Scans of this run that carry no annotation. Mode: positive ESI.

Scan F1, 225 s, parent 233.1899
56.9500=71;
58.9341=67;
68.9930=46;
71.0630=26;
81.0100=25;
99.0460=24;
101.1170=23;
105.0680=49;
109.1060=52;
121.1141=27;
123.1181=24;
130.0601=24;
143.0721=24;
144.8831=29;
157.1470=22;
159.0571=35;
163.0250=29;
169.0110=35;
171.0680=22;
175.1441=34;
205.1791=26;
215.0330=100

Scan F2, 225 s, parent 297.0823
54.9170=55;
56.8921=55;
72.9741=29;
80.9720=24;
86.0110=27;
87.0260=24;
92.0471=32;
95.0890=35;
99.0700=100;
118.9430=38;
139.0261=26;
216.0071=26;
221.2180=37;
224.9510=49;
226.0751=66;
226.9560=43;
227.9220=96;
228.2810=50;
263.1520=29;
280.1070=68;
281.9280=29;
283.9501=100

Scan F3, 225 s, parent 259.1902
56.9731=8;
71.0190=11;
86.0040=6;
94.9961=12;
97.0960=9;
99.9080=8;
108.9931=9;
111.0281=21;
113.0530=100;
122.9910=10;
125.9630=7;
150.9581=7;
153.9741=9;
154.9490=6;
157.9370=8;
159.9351=14;
171.0240=5;
179.1180=8;
199.9350=6;
215.1051=7;
215.9361=12;
241.9020=11

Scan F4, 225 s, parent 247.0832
54.9840=40;
57.0040=31;
59.0170=35;
68.8991=44;
70.9570=28;
81.1080=26;
84.8811=33;
92.9650=38;
95.0760=40;
100.0321=45;
107.0121=57;
109.0421=45;
119.1030=33;
121.0590=31;
131.0090=30;
134.9410=47;
162.9680=36;
186.9621=50;
189.0101=26;
200.9921=46;
224.0480=97;
229.1110=100

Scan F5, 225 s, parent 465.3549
72.9970=24;
90.8780=18;
91.9511=12;
108.9760=14;
149.9730=9;
151.1940=12;
201.9771=10;
220.0310=18;
267.1100=18;
326.9660=21;
337.1091=10;
344.1190=11;
359.9641=38;
360.4360=21;
360.9350=78;
361.9420=100;
391.1560=10;
429.9831=8;
431.8820=31;
432.3740=50;
435.3270=8;
446.8451=10

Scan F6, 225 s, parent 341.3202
54.8941=13;
57.0371=5;
68.9560=2;
71.0601=4;
73.0350=39;
74.9760=2;
80.9781=5;
83.0290=3;
91.0810=35;
95.0691=3;
98.9581=100;
269.1910=3;
323.1140=9;
324.9690=10;
325.3850=5

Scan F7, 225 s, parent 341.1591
54.9680=16;
72.9650=64;
80.8960=5;
85.0460=4;
91.0210=67;
93.1070=3;
98.9630=100;
185.1481=3;
189.1850=3;
225.1840=2;
269.1590=4;
323.0430=3;
324.8701=22

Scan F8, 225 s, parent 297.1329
56.9900=27;
69.0200=13;
70.9921=12;
73.0280=21;
74.8870=6;
81.0020=30;
83.0160=14;
85.0490=8;
91.0351=25;
93.1280=7;
94.9990=6;
96.9530=13;
109.0160=6;
153.1730=6;
195.0501=5;
225.1230=48;
225.9530=17;
226.9410=100;
229.0001=20;
279.2480=7;
280.9081=11;
283.0620=29

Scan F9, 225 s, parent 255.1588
54.9110=41;
56.9630=100;
68.9321=57;
70.9870=26;
81.0480=23;
83.0570=30;
85.1000=27;
95.0290=27;
97.0600=36;
98.9981=47;
111.1520=34;
113.9750=31;
121.1171=23;
135.0080=18;
137.0970=17;
142.0480=72;
149.0690=17;
154.9661=17;
185.0751=17;
195.0650=24;
198.9100=17;
199.2490=17

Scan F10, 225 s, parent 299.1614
45.0190=13;
54.9011=37;
58.9660=12;
69.0290=24;
81.0821=26;
83.0760=34;
85.0351=22;
97.0220=18;
98.9780=14;
101.1260=14;
111.0491=20;
123.1370=14;
151.1571=16;
175.0670=16;
199.0780=16;
226.8061=14;
227.1901=16;
245.0761=11;
269.0771=14;
281.0730=100;
283.0910=45;
285.0640=29

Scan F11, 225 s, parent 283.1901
54.9711=11;
88.0841=36;
142.0981=100

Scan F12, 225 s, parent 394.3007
56.9890=49;
70.9831=75;
87.9900=38;
98.9710=48;
99.9170=66;
143.1600=68;
150.0060=62;
156.1050=33;
163.9050=99;
177.0540=43;
186.1330=35;
210.2550=35;
210.9591=61;
219.0350=38;
221.1420=35;
252.9940=100;
258.9601=59;
319.1620=43;
329.9701=67;
376.2270=79;
376.9060=44;
377.3150=70

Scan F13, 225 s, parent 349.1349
56.9720=23;
58.9050=4;
71.0601=6;
83.0671=5;
98.9740=10;
119.1010=6;
121.0810=7;
123.0151=7;
147.0920=100;
148.9970=21;
166.9311=5;
175.0990=4;
199.1110=5;
228.7360=14;
229.1180=22;
231.1911=5;
260.0110=4;
271.0010=7;
288.7610=9;
321.2421=5;
331.0820=10;
349.1360=38

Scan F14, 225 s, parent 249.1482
54.9310=12;
56.9150=63;
59.0010=29;
93.0821=11;
95.1011=10;
98.9960=10;
105.0021=16;
107.0980=16;
109.1200=10;
115.0551=12;
118.0390=49;
119.0230=9;
121.1291=11;
133.1030=12;
137.0421=14;
160.1170=18;
161.0370=79;
175.0360=12;
189.0471=10;
193.0460=100;
202.9971=10;
231.0811=23

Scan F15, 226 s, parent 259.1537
56.9940=36;
71.0050=31;
83.0961=26;
86.0720=22;
94.9620=21;
99.0670=27;
101.0500=52;
104.9850=24;
111.0310=49;
128.9920=50;
142.1181=22;
149.1220=29;
158.8681=100;
159.1880=21;
166.9160=45;
174.9821=43;
185.0661=43;
201.2061=22;
212.8891=29;
214.9951=70;
231.1050=23;
241.0160=38

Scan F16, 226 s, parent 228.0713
54.8931=100;
56.0110=45;
56.9850=14;
59.9451=16;
67.0910=11;
68.9900=8;
71.0820=6;
73.0621=16;
74.0070=7;
80.9860=8;
84.0660=29;
86.0181=6;
88.0090=21;
92.9670=6;
95.0980=16;
97.1280=9;
107.0280=6;
121.1271=6;
122.9911=6;
149.1260=8;
174.9550=8;
200.0600=13

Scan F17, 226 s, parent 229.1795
55.0491=8;
56.9481=3;
68.9800=18;
73.0450=2;
83.1040=5;
87.9980=6;
95.1070=3;
97.0621=3;
99.1380=3;
99.9950=100;
100.9240=3;
107.9950=27;
114.0891=12;
115.0650=7;
123.0400=2;
142.0071=3;
146.9841=2;
150.9921=5;
201.0490=2;
211.0280=3

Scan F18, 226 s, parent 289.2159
55.0590=13;
56.9190=8;
68.9690=13;
73.0471=10;
81.0260=8;
97.0610=11;
99.0721=100;
105.1101=10;
109.1191=15;
121.0420=11;
123.0020=8;
130.9950=9;
143.0250=10;
149.0791=11;
170.9780=11;
175.1440=11;
187.2301=13;
215.2390=17;
220.0960=16;
231.1741=9;
243.1061=12;
271.2370=11

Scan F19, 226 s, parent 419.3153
57.0230=35;
70.9721=11;
73.0510=6;
83.0380=6;
85.0511=11;
85.9690=20;
99.1131=6;
112.9740=7;
145.1600=8;
148.8750=11;
149.9610=10;
171.0921=100;
172.0740=70;
192.8600=6;
203.1700=8;
218.9840=6;
233.1391=13;
236.9430=12;
321.1510=9;
339.1631=9;
403.3541=11;
404.0220=11

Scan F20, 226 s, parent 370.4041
71.0180=6;
72.9790=7;
73.9681=5;
90.9820=10;
129.1661=6;
149.0710=77;
150.0300=50;
166.9870=57;
167.8930=42;
225.0391=4;
225.9220=9;
258.8970=4;
282.0271=19;
284.0701=6;
288.2700=4;
298.1251=12;
298.9030=22;
299.2960=24;
300.1030=100;
327.0911=4;
328.0830=23;
352.2100=6

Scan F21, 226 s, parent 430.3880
72.9491=19;
86.0371=5;
91.1150=6;
99.0210=11;
100.0991=4;
121.1430=4;
129.0561=5;
149.0771=13;
150.0270=6;
167.0010=4;
203.2290=9;
204.2450=8;
204.8850=6;
205.2020=9;
296.8510=4;
325.9450=6;
341.1650=7;
341.8441=6;
342.2600=11;
359.0070=8;
359.8970=100;
413.4060=6

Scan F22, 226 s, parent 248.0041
56.9131=86;
71.0220=40;
95.1040=45;
98.9630=73;
110.0010=37;
111.1300=54;
114.9530=57;
117.0961=31;
128.0601=54;
129.0980=43;
145.9910=44;
146.9920=45;
152.9610=38;
172.9450=30;
176.8880=53;
188.9570=30;
202.2560=37;
208.8210=36;
212.9150=68;
220.0030=100;
225.0660=95;
237.9100=56

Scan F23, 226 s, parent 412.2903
56.9061=31;
58.9801=36;
71.0560=32;
87.1150=77;
97.0620=18;
100.1070=100;
112.0080=39;
127.9780=15;
175.0570=21;
210.0760=36;
227.2740=20;
232.1321=14;
238.1641=19;
252.1300=26;
258.8490=14;
268.1521=15;
288.9800=23;
325.0610=44;
328.0621=65;
331.7151=34;
340.0871=16;
344.3430=14

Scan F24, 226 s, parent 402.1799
73.0080=12;
91.0170=11;
99.0031=100;
100.0090=25;
129.0490=15;
148.9581=22;
156.9761=11;
166.9810=23;
168.1380=15;
171.0190=39;
185.0690=21;
221.0180=27;
222.0370=41;
225.0060=71;
226.1331=73;
227.9250=15;
239.0770=54;
240.0600=47;
295.1660=17;
296.1150=77;
300.0190=35;
314.1760=28

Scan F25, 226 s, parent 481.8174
88.9120=19;
226.1930=17;
279.8271=42;
296.7780=14;
322.1130=16;
348.7681=15;
370.6680=14;
383.8620=14;
389.2800=16;
389.7981=23;
390.3680=20;
402.0881=17;
407.3490=53;
407.7100=76;
408.0620=62;
408.9601=18;
416.8990=25;
418.7000=19;
425.6951=100;
426.2250=29;
431.7320=20;
443.7260=32

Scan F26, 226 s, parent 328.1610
56.9240=11;
71.0420=4;
72.9601=5;
83.0580=4;
90.9990=9;
95.0170=4;
98.9920=15;
111.0490=6;
133.1190=5;
139.1000=5;
153.0461=6;
172.9780=4;
175.9661=4;
220.0611=3;
220.8460=5;
221.1541=84;
225.1290=35;
238.2810=6;
239.1171=100;
255.2411=3;
293.2251=4;
311.2361=7

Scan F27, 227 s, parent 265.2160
54.9080=38;
57.0350=100;
58.9631=63;
82.9230=32;
94.9950=60;
97.0321=29;
101.0330=36;
105.0420=28;
108.9930=71;
134.9581=42;
149.1720=50;
151.0930=34;
159.0091=60;
160.9371=28;
177.1330=63;
181.1300=37;
209.1210=59;
219.0460=35;
223.1121=29;
229.0341=31;
237.1901=34;
247.0810=37

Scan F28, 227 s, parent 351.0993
56.9630=14;
58.9100=16;
69.0530=9;
93.0590=15;
97.0930=8;
101.0860=100;
133.1081=11;
141.1391=7;
144.8900=12;
158.8610=7;
177.0311=12;
203.0241=8;
209.2041=7;
210.1400=8;
218.9030=8;
228.0901=43;
245.0890=10;
253.8551=8;
284.9041=11;
291.0341=11;
315.0431=12;
333.1540=42

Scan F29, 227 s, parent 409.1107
57.0210=6;
71.0831=8;
81.0000=9;
83.1131=8;
91.0270=10;
100.9951=12;
157.0831=11;
200.7730=6;
212.0570=7;
217.2341=6;
226.8630=7;
229.0100=100;
247.9510=6;
270.9910=78;
272.7210=12;
289.2320=7;
292.8850=7;
341.2500=9;
349.1800=14;
355.8780=7;
378.6841=7;
390.9120=9

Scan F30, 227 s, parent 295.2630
57.0231=9;
73.0070=22;
90.9781=22;
137.0520=2;
221.1770=3;
225.0410=100;
227.0201=16;
228.9190=2

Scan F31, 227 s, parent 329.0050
57.0420=11;
83.9361=5;
91.0060=100;
94.9551=4;
97.0660=5;
98.8680=37;
108.9901=5;
111.1200=6;
121.1130=7;
137.0550=5;
148.9550=57;
201.1770=6;
221.1200=7;
224.9041=7;
226.8041=6;
231.0430=10;
239.2041=5;
241.0041=14;
244.9581=4;
267.2711=10;
276.9970=7;
294.8330=6

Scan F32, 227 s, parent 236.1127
55.9640=7;
56.9640=22;
57.9570=7;
58.9320=6;
70.9090=3;
77.0560=10;
89.0020=2;
95.0270=41;
102.0260=4;
104.0021=9;
105.0991=8;
107.0501=3;
109.1041=2;
133.1770=3;
135.0141=6;
140.9550=47;
159.0110=3;
171.1271=3;
179.1280=6;
180.1261=17;
219.0081=100;
220.1661=3

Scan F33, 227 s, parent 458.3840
69.9310=20;
73.9580=11;
89.0070=13;
109.0881=21;
111.0120=12;
126.9990=100;
142.9551=12;
156.0140=12;
181.0700=15;
199.1960=19;
202.0520=14;
202.8470=26;
203.1850=65;
210.1840=18;
245.2750=17;
358.7020=19;
368.9270=11;
370.7420=16;
377.6880=22;
430.1720=29;
440.0170=26;
440.3490=15

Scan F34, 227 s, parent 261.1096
44.9171=38;
56.9731=71;
83.0970=48;
105.0840=35;
119.0870=30;
121.0951=67;
131.9940=29;
133.0550=24;
145.0701=25;
147.0310=46;
148.8780=90;
154.9121=24;
159.9310=100;
163.1391=67;
172.9470=27;
191.1090=24;
201.0530=37;
203.0220=27;
215.9490=35;
242.8021=77;
243.2471=55;
244.0790=35

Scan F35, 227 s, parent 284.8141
54.8971=8;
62.9870=37;
89.0911=15;
99.0560=64;
113.1370=8;
124.8771=23;
130.0210=10;
141.8931=22;
143.0880=32;
144.1181=29;
160.0220=100;
160.9490=24;
169.8130=10;
170.1520=9;
199.0750=8;
213.7560=9;
215.9331=34;
229.0251=9;
243.9460=30;
268.9351=61;
269.2751=23;
271.0480=20

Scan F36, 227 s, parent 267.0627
55.0760=35;
56.9470=100;
69.0650=54;
71.0840=33;
81.0730=65;
83.0861=32;
85.0670=49;
95.0680=60;
98.9710=90;
101.0150=27;
105.0951=26;
107.1220=24;
109.0590=65;
111.0500=23;
119.0890=28;
121.0221=33;
125.0900=28;
133.0590=38;
136.9970=46;
149.1690=29;
248.8480=26;
249.1660=58

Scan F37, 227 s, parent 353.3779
54.9940=20;
57.0000=78;
69.0401=48;
70.9500=60;
83.0251=63;
94.9860=30;
99.0940=100;
100.0170=56;
105.0891=14;
109.0680=22;
123.1120=23;
124.9950=24;
134.8950=18;
151.0071=14;
167.0201=25;
206.2360=25;
228.1410=17;
283.3260=18;
299.0341=21;
317.0740=14;
334.9780=26;
335.3250=16

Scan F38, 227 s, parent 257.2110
54.9551=19;
57.0010=70;
68.9880=17;
70.9851=25;
83.0261=14;
99.0420=15;
107.9861=78;
122.0220=30;
123.0480=19;
133.0531=22;
136.0161=59;
139.0720=11;
141.0221=12;
142.0060=19;
159.0211=13;
183.0800=24;
199.1090=23;
200.9821=16;
210.8330=12;
213.0391=11;
239.2710=13;
257.2080=100

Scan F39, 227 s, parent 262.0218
56.9880=24;
69.0181=25;
81.0100=37;
92.9430=45;
95.0280=52;
97.0370=29;
100.9060=25;
105.0010=28;
106.9531=26;
113.0191=56;
123.1490=52;
135.1800=30;
141.0381=24;
148.9790=100;
150.9860=32;
161.0900=52;
179.0551=47;
187.2110=24;
205.1870=23;
217.1931=45;
227.0690=30;
245.1111=51

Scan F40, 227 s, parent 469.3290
71.0800=50;
82.9350=26;
204.1360=26;
210.0370=81;
211.2400=26;
215.0871=26;
224.8810=24;
241.0520=27;
291.9550=36;
292.7581=25;
306.1600=30;
324.9920=27;
326.8480=25;
337.2271=100;
344.3650=38;
359.0460=26;
397.2321=40;
401.1521=46;
418.8540=24;
447.2230=67;
451.0070=50;
451.3900=47

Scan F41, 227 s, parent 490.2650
99.0900=100;
177.1230=14;
206.7820=27;
210.0360=17;
227.9180=11;
248.9740=12;
253.0440=14;
269.8940=13;
302.1830=16;
339.0941=13;
349.4010=13;
397.1930=14;
402.2090=33;
406.1140=13;
419.1950=14;
419.9140=37;
421.0010=12;
432.1200=14;
444.3390=16;
472.2970=16;
473.1400=18;
480.9320=15

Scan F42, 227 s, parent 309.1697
56.9820=15;
58.9790=100;
81.0691=2;
101.1070=3;
115.0711=2;
117.1040=6;
123.0520=19;
137.0181=5;
163.0431=2;
249.1210=2;
263.0530=2;
273.1570=3;
291.0830=7

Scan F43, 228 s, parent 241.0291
54.9450=51;
56.9431=100;
70.9890=29;
81.0731=46;
83.0831=75;
85.0170=32;
95.0810=36;
97.0451=50;
105.0611=61;
109.0061=45;
110.9930=45;
114.0610=28;
121.0280=30;
123.1241=29;
125.0730=22;
135.0880=42;
141.0601=22;
159.0450=28;
170.9711=20;
196.8240=21;
213.0100=50;
223.1361=50

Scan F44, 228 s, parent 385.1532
73.0560=21;
90.9980=12;
148.8800=12;
161.9241=22;
166.8540=19;
220.9970=26;
223.0520=30;
225.0110=49;
225.9901=34;
227.0010=100;
228.9170=10;
229.2390=10;
239.1270=25;
240.8810=14;
241.1891=19;
245.9090=11;
246.2570=11;
296.0791=9;
298.0591=17;
299.1220=28;
300.8960=38;
315.0280=10

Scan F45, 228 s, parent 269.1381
54.9931=41;
56.9111=19;
68.9300=5;
71.0400=16;
81.0201=9;
82.0650=3;
82.9711=11;
88.0500=7;
95.0690=4;
99.0280=100;
100.0530=72;
126.0460=3;
134.8981=4;
136.0931=3;
156.0180=3;
200.0670=3;
227.8390=4;
228.8801=3;
235.2260=4;
242.2220=3;
252.2200=3;
253.2101=5

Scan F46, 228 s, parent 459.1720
73.0100=17;
90.9870=27;
119.0880=19;
149.0271=63;
149.9850=21;
166.9651=45;
167.9610=40;
221.0270=73;
222.0580=41;
224.7771=27;
225.0850=100;
225.8590=21;
226.1820=27;
238.9691=91;
239.8760=48;
294.9841=14;
296.1801=19;
298.9120=30;
299.3491=26;
300.0460=80;
369.9470=15;
370.2500=14

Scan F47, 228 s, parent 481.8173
80.9060=63;
88.9591=33;
90.9700=61;
107.8800=37;
118.0090=36;
205.0370=33;
270.9781=88;
287.0421=42;
293.2630=35;
321.1220=46;
329.7601=75;
338.4030=37;
348.0350=32;
374.8230=48;
408.9431=100;
414.9050=48;
423.8460=67;
426.4780=61;
432.8720=53;
437.2680=35;
460.1130=40;
465.1960=98

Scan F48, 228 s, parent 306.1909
55.0180=9;
69.0390=3;
71.0271=5;
72.9771=7;
84.9290=8;
87.9480=4;
94.9931=5;
99.0451=100;
112.9510=4;
117.0451=4;
119.8730=3;
135.9211=4;
145.0931=3;
151.1360=3;
159.0760=3;
159.9681=3;
163.0480=3;
163.9970=28;
165.0240=33;
232.2620=4;
246.0580=5;
288.0410=4

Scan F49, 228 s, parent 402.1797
56.9740=46;
69.9821=28;
99.0711=43;
123.1121=27;
149.0641=100;
221.9450=25;
222.9710=78;
224.8901=26;
225.9300=43;
227.1260=56;
228.0810=59;
239.9560=59;
241.1651=55;
242.0810=77;
283.8280=31;
295.9561=61;
297.2840=40;
298.1140=83;
301.1070=27;
386.7470=26;
387.1160=28;
387.4550=30

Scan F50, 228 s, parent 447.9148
72.9400=12;
73.9210=7;
87.9270=6;
99.0691=100;
148.9160=7;
151.0570=6;
208.9680=47;
210.8740=18;
224.8941=12;
241.1490=7;
318.8260=18;
320.6610=7;
321.0991=26;
337.8040=6;
343.8461=9;
359.8760=13;
361.9020=36;
362.2310=18;
409.9190=7;
430.1721=10;
430.7271=7;
431.0640=6

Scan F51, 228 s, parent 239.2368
54.9171=9;
59.0651=7;
71.0561=8;
73.0440=22;
83.0350=13;
89.0721=40;
91.0890=57;
93.0790=8;
105.0710=54;
107.1191=11;
109.1130=16;
111.0420=10;
121.0400=9;
123.0810=28;
133.1361=7;
137.0300=13;
148.9360=10;
161.0270=8;
163.1251=24;
179.1220=10;
210.9830=8;
221.0670=100

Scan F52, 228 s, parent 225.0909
54.9651=100;
57.0500=4;
69.0070=5;
73.0340=18;
81.0520=3;
83.0861=50;
84.9611=2;
95.0270=5;
97.0540=3;
107.0261=3;
109.0660=4;
121.0990=6;
123.0720=6;
135.0871=2;
149.1091=3;
152.9630=2;
209.2010=7

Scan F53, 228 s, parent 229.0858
55.0441=24;
56.9820=6;
67.0070=7;
69.0291=37;
81.0400=7;
82.9560=14;
88.0631=13;
93.0750=6;
97.0800=7;
100.0741=100;
105.1270=9;
108.0230=77;
109.1430=7;
111.0511=8;
114.0921=24;
115.1500=17;
123.1241=9;
147.0220=7;
151.0060=14;
173.0101=6;
183.0750=6;
211.1221=7

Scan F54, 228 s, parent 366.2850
57.0340=21;
58.9250=13;
99.0390=10;
101.0030=100;
108.0080=9;
115.0890=32;
117.0180=9;
123.1311=11;
132.9661=8;
156.9960=19;
157.9251=9;
167.1200=8;
193.0000=8;
208.0921=13;
233.1340=11;
249.1511=13;
254.0490=10;
262.9890=9;
284.2440=10;
321.2491=18;
327.3680=14;
348.1150=14

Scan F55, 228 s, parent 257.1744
56.9830=50;
69.0770=15;
70.9830=13;
83.0520=10;
84.9881=15;
91.0910=10;
92.9080=17;
97.0851=12;
98.9580=11;
108.0440=100;
109.0880=14;
121.1600=19;
122.0630=15;
123.0730=13;
136.0741=44;
140.9920=20;
141.8270=14;
142.1300=21;
199.0310=13;
201.1021=11;
210.9440=13;
229.2361=17

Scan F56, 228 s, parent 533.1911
73.1030=20;
91.0010=23;
149.0470=63;
167.0130=36;
221.0980=64;
222.0080=51;
225.0750=86;
226.0670=52;
238.9880=86;
240.0730=100;
295.1610=22;
296.0180=25;
298.9281=36;
300.0290=25;
333.3031=18;
369.8780=26;
373.3191=17;
411.9010=21;
415.2931=23;
447.9170=18;
454.8840=15;
515.8950=17

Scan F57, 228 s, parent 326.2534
56.9280=19;
58.9770=100;
71.0010=22;
84.9620=14;
88.0780=18;
88.9431=15;
95.0460=11;
99.9230=4;
117.0900=24;
120.9940=27;
123.0861=4;
147.0401=5;
164.9791=7;
174.8750=4;
178.9510=5;
182.8750=7;
183.1900=8;
195.1390=4;
226.0991=5;
249.0001=4;
251.1271=8;
273.1230=5

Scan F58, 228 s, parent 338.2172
56.9580=9;
60.0460=8;
68.9640=9;
94.9070=11;
101.0660=100;
110.9480=19;
113.1430=7;
123.0080=9;
131.9410=6;
145.1721=9;
171.0510=15;
180.9920=7;
221.1260=8;
223.8361=6;
233.1571=7;
239.1560=8;
262.1200=7;
290.0050=8;
294.0740=9;
301.8351=9;
310.0890=7;
320.1990=22

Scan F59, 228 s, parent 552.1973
148.9740=33;
166.9830=25;
221.1181=84;
222.1470=23;
222.9651=58;
225.0580=55;
226.1260=12;
227.0260=45;
239.0830=100;
240.0840=53;
241.0960=75;
295.0810=29;
296.1570=17;
297.1121=49;
298.9380=21;
299.2591=11;
299.9630=11;
301.0320=38;
355.1050=14;
356.9250=12;
369.1731=15;
371.1880=53

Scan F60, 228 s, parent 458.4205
72.0770=12;
109.0100=29;
122.8400=11;
126.9680=100;
133.0090=21;
153.1010=31;
163.8530=12;
181.0520=47;
185.2371=11;
199.0200=33;
202.8740=25;
203.2080=35;
234.1310=12;
251.1561=14;
324.2440=18;
331.2600=13;
359.2931=12;
404.4341=13;
412.0730=11;
438.7900=11;
441.2111=37;
442.9061=15

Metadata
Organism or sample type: Homo sapiens
Instrument: Orbitrap Eclipse
Method: MS/MS in quadrupole linear ion trap
Material: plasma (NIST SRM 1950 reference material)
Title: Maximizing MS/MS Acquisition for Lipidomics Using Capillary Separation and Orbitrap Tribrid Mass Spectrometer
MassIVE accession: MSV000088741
